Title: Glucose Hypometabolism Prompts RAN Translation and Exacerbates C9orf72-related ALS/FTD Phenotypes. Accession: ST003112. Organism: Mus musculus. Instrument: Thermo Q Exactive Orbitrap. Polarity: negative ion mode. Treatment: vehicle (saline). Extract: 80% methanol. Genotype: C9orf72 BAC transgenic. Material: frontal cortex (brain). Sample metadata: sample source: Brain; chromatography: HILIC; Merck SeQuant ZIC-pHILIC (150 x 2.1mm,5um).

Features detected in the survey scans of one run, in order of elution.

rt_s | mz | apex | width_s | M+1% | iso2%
616 | 999.109 | 1.9e5 | 9 | - | -
616 | 811.587 | 1.5e5 | 7 | - | -
616 | 396.018 | 9.3e4 | 7 | - | -
616 | 376.032 | 5.6e4 | 9 | - | -
616 | 253.013 | 5.0e4 | 9 | - | -
616 | 141.019 | 5.0e4 | 7 | - | -
616 | 346.056 | 3.4e4 | 14 | - | -
616 | 93.972 | 3.0e4 | 9 | - | -
617 | 250.020 | 3.0e5 | 12 | - | -
617 | 664.113 | 8.7e4 | 24 | - | -
617 | 128.003 | 6.9e4 | 12 | - | -
617 | 126.040 | 4.7e4 | 14 | - | -
618 | 404.057 | 1.3e5 | 16 | - | -
618 | 290.088 | 1.2e5 | 13 | - | -
618 | 128.007 | 1.1e5 | 13 | - | -
618 | 808.118 | 8.0e4 | 15 | - | -
618 | 937.104 | 7.2e4 | 9 | - | -
618 | 127.000 | 5.9e4 | 8 | - | -
618 | 127.897 | 5.9e4 | 38 | - | -
618 | 180.067 | 3.2e4 | 12 | - | -
619 | 124.016 | 2.9e5 | 16 | - | -
619 | 124.021 | 2.6e5 | 12 | - | -
619 | 646.048 | 8.9e4 | 15 | - | -
619 | 874.595 | 6.2e4 | 9 | - | -
619 | 382.075 | 6.2e4 | 11 | - | -
619 | 808.157 | 2.4e4 | 8 | - | -
621 | 206.010 | 3.7e5 | 20 | - | -
621 | 415.103 | 2.7e5 | 12 | 21 | -
621 | 164.000 | 8.4e4 | 13 | - | -
621 | 147.946 | 7.0e4 | 22 | - | -
621 | 558.128 | 6.7e4 | 8 | - | -
621 | 683.143 | 6.4e4 | 4 | - | -
621 | 81.953 | 6.3e4 | 12 | - | -
621 | 141.030 | 6.1e4 | 17 | - | -
621 | 87.045 | 3.3e4 | 10 | - | -
622 | 334.045 | 6.7e4 | 20 | - | -
622 | 324.016 | 4.9e4 | 10 | - | -
623 | 156.001 | 1.7e5 | 149 | - | -
623 | 137.035 | 1.1e5 | 58 | - | -
623 | 199.001 | 1.1e5 | 11 | - | -
623 | 125.900 | 8.6e4 | 10 | - | -
623 | 168.043 | 7.7e4 | 11 | - | -
623 | 156.066 | 7.2e4 | 48 | - | -
623 | 771.062 | 6.4e4 | 18 | - | -
623 | 89.046 | 5.7e4 | 13 | - | -
623 | 87.020 | 4.0e4 | 22 | - | -
623 | 281.996 | 3.9e4 | 14 | - | -
624 | 318.030 | 1.2e5 | 14 | - | -
624 | 187.097 | 5.7e4 | 13 | - | -
624 | 166.975 | 5.0e4 | 6 | - | -
624 | 305.081 | 4.9e4 | 7 | - | -
624 | 239.140 | 4.4e4 | 7 | - | -
624 | 127.997 | 4.1e4 | 18 | - | -
624 | 215.056 | 3.5e4 | 7 | - | -
625 | 572.080 | 2.2e5 | 12 | 25 | -
625 | 254.034 | 8.4e4 | 27 | - | -
625 | 157.050 | 8.2e4 | 50 | - | -
625 | 166.029 | 5.8e4 | 10 | - | -
625 | 171.103 | 5.4e4 | 29 | - | -
625 | 214.833 | 3.5e4 | 12 | - | -
625 | 401.946 | 3.5e4 | 6 | - | -
627 | 123.020 | 2.3e5 | 30 | - | -
627 | 364.092 | 1.1e5 | 14 | - | -
627 | 264.109 | 1.1e5 | 11 | - | -
627 | 151.061 | 6.1e4 | 50 | - | -
627 | 128.074 | 2.7e4 | 14 | - | -
627 | 96.988 | 2.6e4 | 12 | - | -
628 | 122.025 | 1.5e5 | 6 | - | -
628 | 263.071 | 1.5e5 | 10 | - | -
628 | 173.082 | 9.4e4 | 16 | - | -
628 | 432.129 | 8.3e4 | 14 | - | -
628 | 131.071 | 4.3e4 | 17 | - | -
628 | 140.986 | 4.1e4 | 29 | - | -
628 | 207.014 | 3.5e4 | 10 | - | -
628 | 245.114 | 2.9e4 | 7 | - | -
628 | 73.569 | 2.4e4 | 5 | - | -
628 | 169.062 | 2.3e4 | 7 | - | -
629 | 540.054 | 2.1e5 | 11 | 17 | -
629 | 315.050 | 1.8e5 | 12 | 14 | -
629 | 787.116 | 1.6e5 | 12 | 33 | -
629 | 277.086 | 1.0e5 | 31 | - | -
629 | 187.061 | 7.1e4 | 44 | - | -
629 | 163.040 | 6.2e4 | 32 | - | -
629 | 170.046 | 5.0e4 | 36 | - | -
629 | 300.020 | 4.9e4 | 11 | - | -
629 | 143.046 | 4.8e4 | 26 | - | -
629 | 128.030 | 4.7e4 | 31 | - | -
629 | 256.061 | 4.4e4 | 8 | - | -
629 | 279.077 | 4.3e4 | 14 | - | -
629 | 500.126 | 4.0e4 | 10 | - | -
629 | 431.091 | 3.4e4 | 23 | - | -
629 | 166.018 | 3.3e4 | 17 | - | -
629 | 99.020 | 3.2e4 | 13 | - | -
629 | 229.072 | 2.8e4 | 13 | - | -
629 | 212.835 | 2.4e4 | 10 | - | -
630 | 114.020 | 3.3e5 | 22 | - | -
630 | 323.073 | 3.2e5 | 10 | 12 | -
630 | 206.031 | 2.7e5 | 35 | - | -
630 | 314.019 | 2.4e5 | 20 | - | -
630 | 137.987 | 7.6e4 | 25 | - | -
